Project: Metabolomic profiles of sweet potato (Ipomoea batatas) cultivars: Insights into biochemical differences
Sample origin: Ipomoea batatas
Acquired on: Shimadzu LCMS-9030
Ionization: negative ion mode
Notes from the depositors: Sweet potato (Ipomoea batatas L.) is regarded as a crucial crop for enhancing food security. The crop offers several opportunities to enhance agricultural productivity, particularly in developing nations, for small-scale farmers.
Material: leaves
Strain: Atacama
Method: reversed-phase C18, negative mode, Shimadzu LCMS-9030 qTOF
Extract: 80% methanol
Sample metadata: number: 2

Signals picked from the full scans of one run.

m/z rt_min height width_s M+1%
533.1302 4.12 3.0e3 6 -
367.1410 4.12 2.3e3 5 -
411.1316 4.12 1.8e3 5 -
523.1210 4.12 1.6e3 4 -
591.2470 4.12 1.6e3 9 -
637.2481 4.12 1.3e3 5 -
799.2499 4.12 1.1e3 2 -
547.1057 4.12 1.0e3 5 -
399.0733 4.12 9.7e2 4 -
680.1707 4.13 3.3e3 5 42
545.2031 4.13 2.5e3 5 -
451.0610 4.13 2.0e3 5 -
473.0987 4.13 2.0e3 5 42
493.1838 4.13 2.0e3 4 -
853.2239 4.13 1.6e3 4 -
609.1919 4.13 1.6e3 4 -
569.1970 4.13 1.4e3 2 -
973.3373 4.13 1.2e3 4 -
622.2042 4.13 1.2e3 5 -
891.3271 4.13 1.2e3 4 -
581.1926 4.13 1.1e3 10 -
625.2502 4.13 1.1e3 3 -
565.1953 4.13 1.1e3 9 -
735.1591 4.13 2.2e3 6 -
398.1325 4.13 1.6e3 5 -
537.1719 4.13 1.5e3 5 -
689.2478 4.13 1.4e3 6 -
827.2464 4.13 1.4e3 4 -
617.2827 4.13 1.3e3 6 -
846.2517 4.13 1.2e3 4 -
839.3018 4.13 1.2e3 2 -
929.1664 4.13 1.1e3 9 -
613.2543 4.13 1.0e3 6 -
495.1909 4.13 2.8e3 11 -
610.2060 4.13 1.4e3 7 -
385.1871 4.13 1.2e3 4 -
759.1554 4.13 1.1e3 7 -
485.1634 4.13 1.1e3 6 -
443.0480 4.13 1.0e3 4 -
488.1654 4.14 2.1e3 5 -
507.1507 4.14 1.8e3 6 -
915.4225 4.14 1.6e3 3 49
629.1287 4.14 1.3e3 2 -
659.2396 4.14 1.2e3 7 -
525.1634 4.14 9.9e2 3 -
533.0962 4.14 9.9e2 3 -
703.1326 4.14 3.4e3 19 54
411.1663 4.14 3.0e3 4 36
595.2891 4.14 2.6e3 4 -
583.2079 4.14 1.4e3 5 -
893.1840 4.14 1.4e3 4 -
494.1138 4.14 1.3e3 6 -
374.1911 4.14 1.3e3 4 -
593.0776 4.14 1.2e3 4 -
539.1912 4.15 2.3e3 5 30
391.1981 4.15 2.2e3 4 -
377.1822 4.15 2.2e3 5 -
625.1415 4.15 1.7e3 4 -
335.1175 4.15 1.2e3 7 -
687.1949 4.15 1.2e3 3 -
263.1292 4.15 9.7e2 3 -
823.5571 4.15 2.0e3 4 44
549.2471 4.15 1.9e3 4 -
615.2696 4.15 1.7e3 7 -
207.0660 4.15 1.2e3 4 -
555.1877 4.15 3.2e3 4 -
291.0912 4.15 2.0e3 4 -
725.3419 4.15 1.6e3 8 -
481.1736 4.15 1.2e3 8 -
595.2068 4.15 1.0e3 8 -
236.9791 4.16 2.5e3 43 -
513.2036 4.16 2.3e3 6 -
623.1450 4.16 2.1e3 8 -
665.2944 4.16 1.9e3 3 -
895.1426 4.16 1.1e3 4 -
839.1869 4.16 1.1e3 8 -
509.1418 4.16 1.1e3 2 -
341.0675 4.16 1.1e3 3 -
515.2231 4.16 1.1e3 3 -
661.2537 4.16 1.1e3 9 -
569.1914 4.16 1.1e3 3 -
593.2810 4.16 2.2e3 6 -
637.2890 4.16 1.8e3 5 -
509.2071 4.16 1.4e3 4 -
596.3000 4.16 1.3e3 3 -
667.3184 4.16 1.2e3 6 -
551.2161 4.16 1.1e3 2 -
368.0540 4.16 1.1e3 3 -
425.1478 4.16 9.8e2 6 -
563.1063 4.17 3.2e3 5 34
469.2207 4.17 2.5e3 8 -
581.2642 4.17 2.4e3 7 34
577.2850 4.17 2.0e3 4 -
829.3100 4.17 1.9e3 6 42
191.0193 4.17 1.2e3 11 -
221.0664 4.17 1.1e3 4 -
729.1470 4.17 1.1e3 5 -
603.2093 4.17 2.2e3 6 34
459.1873 4.17 2.0e3 4 -
869.2076 4.17 1.2e3 3 -
576.2344 4.17 1.2e3 4 -
725.1726 4.17 1.2e3 5 -
511.1851 4.17 1.1e3 4 -
607.2984 4.17 9.6e2 10 -
380.0169 4.17 2.6e3 6 -
945.5972 4.17 2.6e3 3 54
381.0141 4.17 2.0e3 2 -
595.1411 4.17 1.2e3 5 -
679.2670 4.17 1.1e3 3 -
727.2494 4.17 1.1e3 2 -
299.0571 4.17 1.0e3 5 -
477.1051 4.18 2.5e3 4 30
525.1996 4.18 1.6e3 7 -
333.1091 4.18 1.6e3 4 -
409.1681 4.18 1.4e3 6 -
471.2205 4.18 1.2e3 10 -
481.2096 4.18 1.0e3 7 -
795.2547 4.18 1.0e3 4 -
507.2803 4.18 9.6e2 4 -
595.2791 4.18 2.4e3 7 40
829.2947 4.18 2.3e3 2 35
583.7423 4.18 1.6e3 5 -
789.4835 4.18 1.2e3 6 -
869.2547 4.18 1.1e3 2 -
523.1847 4.18 1.2e3 8 -
343.0828 4.19 3.0e3 5 22
907.1989 4.19 2.1e3 4 45
621.1477 4.19 1.7e3 4 -
570.2366 4.19 1.5e3 5 -
867.2423 4.19 1.2e3 3 -
583.2399 4.19 3.1e3 5 41
791.4919 4.19 2.0e3 5 43
333.1400 4.19 1.5e3 3 -
389.2549 4.19 1.3e3 9 -
941.1814 4.19 1.2e3 4 -
775.4718 4.20 2.7e3 5 40
711.3973 4.20 2.1e3 4 -
423.1681 4.20 1.9e3 6 -
759.4805 4.20 1.7e3 5 41
281.1063 4.20 1.5e3 5 -
557.1915 4.20 1.1e3 6 -
789.2615 4.20 1.0e3 5 -
512.2167 4.20 1.0e3 2 -
887.4518 4.20 1.9e3 5 49
609.1541 4.20 1.2e3 6 -
408.0164 4.20 1.0e3 32 -
412.0266 4.20 3.2e3 6 -
469.0544 4.20 2.9e3 10 -
299.0199 4.20 2.6e3 6 25
271.0252 4.20 2.3e3 5 -
483.0682 4.20 1.9e3 9 38
454.0641 4.20 1.9e3 9 -
919.1993 4.21 2.5e3 4 -
927.1586 4.21 1.9e3 6 -
611.1981 4.21 1.7e3 4 -
887.2048 4.21 9.9e2 9 -
647.2906 4.21 1.0e3 2 -
314.0434 4.22 3.7e3 6 -
782.1135 4.22 2.3e3 4 36
408.1207 4.22 1.8e3 5 -
667.2851 4.22 1.5e3 8 -
417.0650 4.22 1.2e3 1 -
455.0645 4.22 1.0e3 3 -
313.9660 4.22 3.4e3 3 -
533.2065 4.22 2.6e3 7 -
797.2683 4.22 2.3e3 5 -
319.9130 4.22 1.4e3 19 -
803.0925 4.22 1.3e3 4 -
920.2023 4.22 1.2e3 4 -
585.2320 4.22 1.1e3 11 -
459.2607 4.22 1.9e3 8 -
713.2468 4.22 1.3e3 8 -
842.0416 4.22 1.3e3 4 64
457.1796 4.22 1.2e3 7 -
969.2998 4.22 1.2e3 5 68
468.2175 4.22 1.1e3 5 -
507.2730 4.23 2.5e3 7 -
751.1895 4.23 2.1e3 5 45
571.2379 4.23 2.1e3 8 -
407.0548 4.23 1.8e3 11 -
275.1138 4.23 1.8e3 5 -
913.2834 4.23 1.6e3 5 -
440.0695 4.23 1.1e3 10 -
467.0756 4.23 1.4e3 11 -
319.1665 4.23 1.3e3 4 -
430.0301 4.23 1.1e3 6 -
593.2715 4.23 9.6e2 3 -
841.0382 4.23 3.8e3 5 -
464.2591 4.23 1.8e3 10 -
475.1536 4.23 1.8e3 5 -
701.2834 4.23 1.5e3 8 -
649.3082 4.23 1.5e3 7 39
709.2525 4.23 1.4e3 5 -
330.0702 4.23 1.1e3 6 -
798.2703 4.23 1.0e3 6 -
563.3083 4.23 1.0e3 12 -
534.2099 4.23 9.9e2 6 -
417.0670 4.24 1.3e3 3 -
611.1783 4.24 1.2e3 9 -
911.2679 4.24 1.1e3 5 -
623.2399 4.24 1.1e3 9 -
621.3134 4.24 1.0e3 15 -
289.1085 4.24 3.5e3 5 -
431.0064 4.24 2.9e3 7 26
386.0969 4.24 1.5e3 5 -
477.1811 4.24 1.4e3 6 -
567.2145 4.24 1.0e3 3 -
843.4234 4.24 1.0e3 6 -
501.2350 4.25 2.1e3 6 -
478.0156 4.25 1.3e3 7 -
498.9932 4.25 1.1e3 7 -
367.1518 4.25 1.0e3 5 -
609.3127 4.25 1.1e3 8 -
328.9878 4.25 3.1e3 2 -
313.9706 4.25 2.4e3 3 -
531.2250 4.25 2.3e3 6 44
557.2618 4.25 1.8e3 5 -
455.2289 4.25 1.6e3 4 -
569.2230 4.25 1.4e3 12 -
746.2774 4.26 1.7e3 8 -
775.2847 4.26 1.5e3 7 -
511.2562 4.26 1.4e3 5 -
244.9862 4.26 1.2e3 11 -
623.3288 4.26 1.0e3 4 -
983.1943 4.26 2.6e3 4 59
603.2994 4.26 1.6e3 3 -
659.2387 4.26 1.3e3 2 -
548.2252 4.26 1.2e3 3 -
574.2443 4.26 3.2e3 5 -
655.1353 4.26 2.8e3 5 42
496.9478 4.26 1.9e3 47 -
671.1365 4.26 1.8e3 5 -
661.2526 4.26 1.2e3 11 -
673.2515 4.26 1.1e3 6 -
517.2660 4.27 1.7e3 9 37
615.2097 4.27 1.2e3 6 -
757.2382 4.27 1.0e3 8 -
745.2738 4.27 3.9e3 8 -
547.2197 4.27 2.8e3 5 -
395.1387 4.27 2.2e3 6 -
399.1791 4.27 1.4e3 4 -
747.2834 4.27 1.3e3 7 -
603.2870 4.27 1.2e3 3 -
599.2121 4.27 1.2e3 7 -
559.1852 4.27 1.1e3 6 -
583.2169 4.28 1.8e3 7 -
875.3348 4.28 1.6e3 8 -
617.2641 4.28 1.4e3 6 -
629.1956 4.28 1.3e3 7 -
761.2712 4.28 1.3e3 4 -
857.3259 4.28 1.3e3 7 -
717.2146 4.28 1.3e3 6 -
457.2448 4.28 1.4e3 7 -
639.2213 4.28 1.2e3 1 -
989.2409 4.28 9.7e2 8 -
337.1332 4.28 2.7e3 4 -
369.1689 4.28 2.6e3 5 19
643.2399 4.28 1.5e3 6 -
701.2240 4.28 1.4e3 5 -
601.2272 4.28 1.3e3 8 -
605.3169 4.28 1.1e3 6 -
597.1607 4.29 1.2e3 5 -
595.1429 4.29 1.1e3 6 -
579.1660 4.29 1.1e3 2 -
548.2243 4.29 1.1e3 2 -
545.2037 4.29 3.2e3 5 -
441.0831 4.29 1.6e3 4 39
873.3205 4.29 1.6e3 9 55
380.1755 4.29 1.5e3 4 -
351.0508 4.29 1.1e3 9 -
595.2438 4.29 1.0e3 8 -
451.2107 4.29 2.2e3 8 -
991.3253 4.29 9.8e2 3 -
743.1635 4.30 4.0e3 5 58
554.1100 4.30 1.1e3 5 -
439.0656 4.30 2.7e3 10 -
597.2223 4.30 2.2e3 6 -
547.3134 4.30 1.9e3 6 35
578.2163 4.30 1.1e3 5 -
546.2071 4.31 1.5e3 5 -
503.1937 4.31 1.2e3 6 -
623.2678 4.31 1.2e3 4 -
623.2112 4.31 1.0e3 2 -
371.1389 4.31 2.7e3 5 24
589.3242 4.31 2.7e3 6 39
744.2622 4.31 1.9e3 4 -
641.2248 4.31 1.2e3 6 -
567.2158 4.31 1.5e3 2 -
945.2484 4.31 1.5e3 4 57
765.1462 4.31 1.2e3 4 -
689.2485 4.31 1.0e3 5 -
453.2236 4.32 2.8e3 7 30
505.2301 4.32 2.3e3 8 -
669.2786 4.32 1.4e3 8 -
425.1833 4.32 1.0e3 7 -
622.2099 4.32 2.3e3 4 -
561.2853 4.32 1.1e3 3 -
899.2065 4.32 1.7e3 7 -
743.2582 4.33 3.9e3 4 -
457.1759 4.33 2.4e3 5 29
325.0721 4.33 2.3e3 4 -
578.2880 4.33 2.0e3 2 -
571.2268 4.33 1.8e3 4 -
685.2776 4.33 1.6e3 4 -
561.1940 4.33 1.3e3 3 -
675.2687 4.33 1.3e3 4 -
583.2223 4.33 1.3e3 3 -
710.3484 4.33 1.2e3 5 -
439.1523 4.33 1.2e3 3 -
733.2511 4.33 1.1e3 2 -
533.1295 4.33 1.0e3 5 -
907.3050 4.33 1.0e3 3 -
531.2825 4.33 9.9e2 5 -
511.1827 4.33 3.7e3 5 32
711.3598 4.33 2.3e3 5 -
622.2594 4.33 2.0e3 4 -
381.1604 4.33 1.6e3 5 -
631.2078 4.33 1.4e3 7 -
633.1997 4.33 1.4e3 2 -
648.2240 4.33 1.2e3 2 -
903.6669 4.33 9.8e2 4 53
613.2521 4.33 9.6e2 1 -
621.2209 4.34 2.6e3 4 -
293.1066 4.34 2.2e3 5 -
567.2580 4.34 2.0e3 4 -
699.2699 4.34 1.7e3 4 -
557.2017 4.34 1.7e3 3 -
387.2030 4.34 1.3e3 4 -
648.2201 4.34 1.3e3 3 -
712.2712 4.34 1.2e3 4 -
707.3311 4.34 1.0e3 5 -
664.2710 4.34 1.7e3 14 -
385.0278 4.34 1.4e3 4 -
687.2341 4.34 1.3e3 5 -
696.3246 4.34 1.3e3 3 74
375.2028 4.34 2.7e3 4 31
490.2816 4.34 2.7e3 5 40
712.3636 4.34 1.0e3 6 -
625.1432 4.34 1.0e3 9 -
727.2624 4.34 9.7e2 8 -
565.2368 4.35 2.9e3 4 39
709.3453 4.35 2.4e3 6 -
383.1394 4.35 1.8e3 4 -
673.2891 4.35 2.9e3 4 42
683.2736 4.35 1.2e3 7 -
817.1075 4.35 9.7e2 3 -
713.2887 4.35 1.0e3 2 -
711.2681 4.36 2.6e3 5 -
781.2733 4.36 1.1e3 5 -
492.2280 4.36 2.4e3 5 -
762.2974 4.36 1.1e3 5 -
959.2681 4.37 3.3e3 4 61
935.2329 4.37 1.0e3 3 -
795.1262 4.37 2.2e3 5 -
997.2100 4.37 1.3e3 4 66
489.2690 4.37 1.2e3 7 -
303.0913 4.37 1.6e3 5 -
687.2663 4.37 1.3e3 2 -
493.2297 4.38 2.9e3 2 -
617.2162 4.38 1.1e3 2 -
637.2195 4.38 1.0e3 5 -
344.0863 4.38 2.1e3 7 -
423.5490 4.38 1.7e3 5 -
424.5113 4.38 1.7e3 6 -
777.1357 4.38 1.6e3 7 -
312.9453 4.38 1.3e3 3 -
506.9952 4.38 1.3e3 7 -
423.8056 4.38 1.3e3 3 -
160.8418 4.38 1.2e3 8 -
423.3461 4.38 1.1e3 5 -
328.0593 4.39 4.0e3 7 -
467.1891 4.39 2.8e3 8 -
855.0529 4.39 1.8e3 6 47
446.0252 4.39 1.7e3 8 -
424.3949 4.39 1.6e3 7 49
424.4648 4.39 1.5e3 6 -
423.7101 4.39 1.4e3 3 -
423.5963 4.39 1.2e3 2 70
424.2918 4.39 1.2e3 6 -
424.5384 4.39 1.6e3 7 -
296.1259 4.39 1.5e3 5 -
493.0283 4.39 1.5e3 8 -
424.4385 4.39 1.5e3 7 -
697.3392 4.39 1.1e3 1 -
424.8558 4.39 1.0e3 6 -
778.1400 4.39 1.0e3 3 -
423.5762 4.40 2.0e3 3 -
423.6633 4.40 1.8e3 4 -
312.9631 4.40 1.6e3 3 -
424.2660 4.40 1.3e3 7 -
327.9437 4.40 2.7e3 3 -
872.0737 4.40 2.5e3 5 33
423.4742 4.40 2.1e3 5 -
423.4445 4.40 1.9e3 5 -
424.3685 4.40 1.5e3 6 -
409.1897 4.40 1.2e3 6 -
424.7933 4.40 1.1e3 6 -
887.1386 4.40 1.1e3 5 -
622.2960 4.41 1.5e3 9 -
522.9653 4.41 1.3e3 6 -
